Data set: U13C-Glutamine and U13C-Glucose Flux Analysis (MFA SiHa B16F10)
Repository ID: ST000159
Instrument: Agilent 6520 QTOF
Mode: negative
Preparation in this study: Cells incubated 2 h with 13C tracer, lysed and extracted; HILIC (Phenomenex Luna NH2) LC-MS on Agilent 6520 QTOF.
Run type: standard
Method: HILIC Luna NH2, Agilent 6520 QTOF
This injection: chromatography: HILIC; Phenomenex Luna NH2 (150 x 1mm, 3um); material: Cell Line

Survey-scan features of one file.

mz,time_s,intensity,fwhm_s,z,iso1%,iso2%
278.929,124,1.3e3,12,-,-,-
728.711,124,1.2e3,17,-,-,-
558.796,125,1.6e3,10,-,-,-
422.848,125,1.4e3,7,-,-,-
349.027,125,1.2e3,14,-,-,-
434.819,126,1.8e3,20,-,-,-
558.786,126,1.5e3,10,-,-,-
361.881,126,1.1e3,16,-,-,-
506.813,126,1.1e3,13,-,-,-
510.809,127,1.4e3,5,-,-,-
534.798,127,1.2e3,14,-,-,-
363.824,128,2.2e3,22,-,-,-
300.917,128,1.6e3,16,-,-,-
441.805,128,1.6e3,21,-,-,-
307.910,128,1.3e3,6,-,-,-
327.005,128,1.2e3,21,-,-,-
278.933,128,1.1e3,9,-,-,-
586.345,129,1.3e3,19,-,-,-
481.802,129,1.2e3,13,-,-,-
444.854,130,1.2e3,10,-,-,-
564.781,130,1.1e3,31,1,49,-
412.342,131,1.6e3,26,-,-,-
296.888,131,1.2e3,18,-,-,-
559.785,131,1.1e3,20,-,-,-
186.974,132,3.1e3,27,-,-,-
452.818,132,2.4e3,11,-,-,-
558.790,132,1.8e3,12,-,-,-
444.847,134,1.2e3,12,-,-,-
247.941,135,1.1e3,29,-,-,-
283.264,137,2.5e3,17,-,-,-
457.229,137,1.3e3,8,-,-,-
307.907,138,1.8e3,17,-,-,-
255.233,138,1.7e3,19,1,21,-
426.842,138,1.3e3,26,-,-,-
688.583,138,1.1e3,15,-,-,-
308.905,139,1.6e3,14,-,-,-
441.801,139,1.4e3,15,-,-,-
385.884,139,1.1e3,31,-,-,-
288.901,140,1.1e3,20,-,-,-
677.550,145,1.7e3,17,1,66,57
687.579,148,2.1e3,25,-,-,-
1015.999,150,1.7e3,38,-,-,-
984.000,153,1.2e3,33,-,-,-
581.958,155,1.4e3,13,-,-,-
691.978,156,2.0e3,20,-,-,-
1002.926,156,1.7e3,31,-,-,-
969.004,156,1.2e3,6,-,-,-
998.022,160,1.2e3,25,-,-,-
1000.928,162,1.5e3,29,-,-,-
969.015,162,1.3e3,22,-,-,-
599.235,167,2.2e3,14,1,53,29
248.963,169,3.1e3,8,-,-,-
316.950,170,2.5e3,6,-,-,-
384.936,170,1.7e3,4,-,-,-
180.975,170,1.6e3,4,-,-,-
257.081,171,2.6e3,23,-,-,-
299.128,171,2.5e3,12,-,-,-
334.143,171,2.2e3,4,-,-,-
342.171,172,2.7e3,25,-,-,-
300.204,172,1.7e3,11,-,-,-
395.191,172,1.4e3,7,-,-,-
495.300,172,1.4e3,5,-,-,-
435.181,172,1.3e3,11,-,-,-
371.221,172,1.3e3,9,1,37,-
377.189,172,1.2e3,8,-,-,-
581.370,173,2.0e3,37,1,38,-
493.311,173,1.9e3,4,-,-,-
369.203,173,1.8e3,15,-,-,-
289.060,173,1.8e3,41,-,-,-
482.276,173,1.3e3,6,-,-,-
391.208,173,1.3e3,7,-,-,-
425.213,173,1.3e3,15,-,-,-
314.224,173,1.2e3,11,-,-,-
130.967,174,2.8e3,21,-,-,-
511.299,174,2.3e3,6,-,-,-
303.235,174,2.2e3,10,1,32,-
335.063,174,1.9e3,11,1,26,-
512.298,174,1.5e3,28,-,-,-
378.276,174,1.3e3,9,-,-,-
242.945,174,1.3e3,9,-,-,-
397.212,174,1.2e3,16,-,-,-
844.955,174,1.2e3,32,-,-,-
303.232,175,1.9e3,11,-,-,-
409.211,175,1.8e3,14,-,-,-
289.058,175,1.7e3,10,-,-,-
844.951,175,1.2e3,19,-,-,-
256.087,176,2.4e3,27,-,-,-
334.147,176,2.4e3,28,-,-,-
395.197,177,1.6e3,7,-,-,-
455.262,177,1.5e3,25,-,-,-
192.070,177,1.4e3,24,-,-,-
513.307,178,2.6e3,46,-,-,-
511.292,178,2.5e3,7,-,-,-
525.312,178,2.3e3,11,-,-,-
411.229,178,1.8e3,26,-,-,-
391.213,178,1.8e3,7,-,-,-
510.298,178,1.3e3,6,-,-,-
281.252,178,1.2e3,20,-,-,-
266.152,179,2.3e3,38,-,-,-
451.163,179,1.6e3,9,-,-,-
